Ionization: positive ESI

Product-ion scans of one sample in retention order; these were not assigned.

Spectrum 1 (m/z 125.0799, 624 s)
83.059 [1000]
115.965 [168]

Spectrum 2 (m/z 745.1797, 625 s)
745.175 [1000]
725.825 [198]
743.514 [98]
742.863 [87]
741.823 [86]
742.523 [86]
364.243 [74]
722.941 [72]
233.183 [71]
726.176 [68]
743.351 [66]
681.477 [64]
737.481 [63]
503.326 [62]
743.182 [62]
655.436 [56]
175.130 [54]
439.284 [51]
549.360 [51]
742.788 [50]
725.706 [48]
286.851 [47]
530.707 [47]
244.167 [45]
377.247 [45]
532.689 [45]
735.888 [45]
512.661 [44]
360.249 [43]
743.429 [43]
589.405 [41]

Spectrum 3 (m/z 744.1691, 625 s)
742.518 [1000]
584.402 [559]
712.967 [473]
195.143 [451]
720.388 [441]
313.197 [398]
351.247 [398]
487.671 [387]
741.403 [387]
397.177 [376]
563.375 [365]
303.009 [355]
525.240 [355]
708.291 [355]
157.124 [344]
234.825 [344]
267.159 [344]
728.540 [344]
303.115 [323]
278.877 [312]
610.082 [312]
305.839 [301]
477.296 [301]
736.682 [301]
741.815 [301]
437.288 [290]
740.169 [290]
248.165 [279]
720.489 [279]

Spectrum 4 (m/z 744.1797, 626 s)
744.178 [1000]
453.954 [327]
742.487 [244]
233.171 [232]
234.179 [214]
700.483 [214]
719.986 [214]
514.341 [208]
506.328 [202]
474.311 [190]
301.200 [185]
447.974 [185]
737.224 [185]
557.113 [179]
612.407 [179]
656.903 [179]
448.299 [173]
493.947 [173]
670.473 [173]
99.080 [167]
400.250 [167]
684.122 [167]
739.870 [167]
400.797 [161]
725.828 [161]
261.124 [155]
123.042 [149]
335.111 [149]
495.271 [143]

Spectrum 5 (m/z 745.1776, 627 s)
745.175 [1000]
525.845 [70]
743.177 [70]
447.298 [65]
742.986 [61]
555.330 [60]
554.868 [55]
267.170 [53]
726.159 [51]
438.292 [48]
743.408 [48]
653.668 [47]
721.074 [46]
87.044 [43]
535.051 [43]
380.752 [42]
605.081 [42]
743.366 [42]
117.093 [41]
697.602 [41]
699.478 [41]
389.256 [40]
742.464 [40]
175.104 [39]
306.206 [39]
737.498 [39]
699.668 [37]
674.078 [36]
725.838 [36]

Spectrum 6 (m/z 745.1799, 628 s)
745.176 [1000]
743.525 [100]
725.498 [64]
725.527 [53]
215.153 [52]
742.877 [45]
305.864 [43]
743.180 [41]
512.669 [40]
377.249 [37]
440.972 [37]
267.847 [34]
307.703 [34]
402.178 [34]
157.102 [33]
479.655 [33]
273.189 [31]
741.589 [31]
286.857 [29]
743.645 [29]
186.128 [28]
427.305 [28]
737.972 [28]

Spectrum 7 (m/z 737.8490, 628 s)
735.490 [1000]
734.829 [590]
735.166 [506]
735.828 [446]
266.842 [355]
371.248 [349]
735.027 [295]
734.506 [289]
562.550 [265]
307.963 [241]
735.413 [229]
735.958 [217]
734.602 [211]
509.308 [199]
622.411 [199]
633.458 [199]
215.140 [187]
363.234 [187]
612.416 [187]
116.080 [181]
435.014 [181]
695.022 [181]
267.155 [175]
273.190 [169]
281.179 [169]
556.835 [169]
714.307 [169]
115.087 [163]
364.249 [163]
447.286 [163]
213.038 [157]

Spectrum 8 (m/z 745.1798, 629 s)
745.177 [1000]
743.510 [105]
215.139 [60]
305.873 [58]
267.173 [51]
670.438 [50]
612.418 [39]
437.277 [37]
743.188 [37]
525.336 [35]
532.714 [35]
273.183 [33]
584.833 [31]
409.251 [30]
629.101 [30]
207.019 [29]
659.971 [29]
302.210 [28]
685.515 [28]
726.161 [28]
293.191 [27]
505.301 [27]
300.203 [26]
742.856 [26]
351.230 [25]
417.269 [25]
742.737 [25]
743.589 [25]

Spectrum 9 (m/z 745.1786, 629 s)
745.173 [1000]
302.217 [55]
117.092 [47]
306.202 [41]
743.535 [41]
172.938 [32]
313.196 [32]
742.754 [31]
641.934 [30]
708.112 [28]
496.322 [27]
115.072 [25]
447.302 [25]
737.519 [25]
175.133 [24]
233.163 [24]
743.210 [24]
474.286 [23]
228.818 [22]
320.978 [22]
435.294 [22]
545.697 [22]
609.953 [22]
330.168 [22]
641.898 [22]
661.441 [22]
669.355 [22]
674.837 [21]

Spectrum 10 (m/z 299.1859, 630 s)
299.183 [1000]
200.972 [103]
123.049 [85]
132.994 [81]
283.174 [72]
297.203 [63]
297.224 [63]
297.292 [63]
85.990 [50]

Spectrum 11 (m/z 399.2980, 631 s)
115.963 [1000]
117.958 [763]
397.178 [672]
161.966 [600]
238.141 [527]
248.897 [491]
265.110 [491]
285.981 [491]
139.073 [473]
254.948 [473]
311.192 [473]
397.323 [455]
324.329 [436]
81.030 [418]
250.055 [418]
397.146 [418]
337.116 [400]
92.941 [364]
135.003 [364]
192.971 [364]
265.141 [364]
269.925 [364]
131.080 [345]
209.981 [345]
116.968 [327]
118.959 [309]
163.004 [291]
199.084 [291]
397.259 [291]
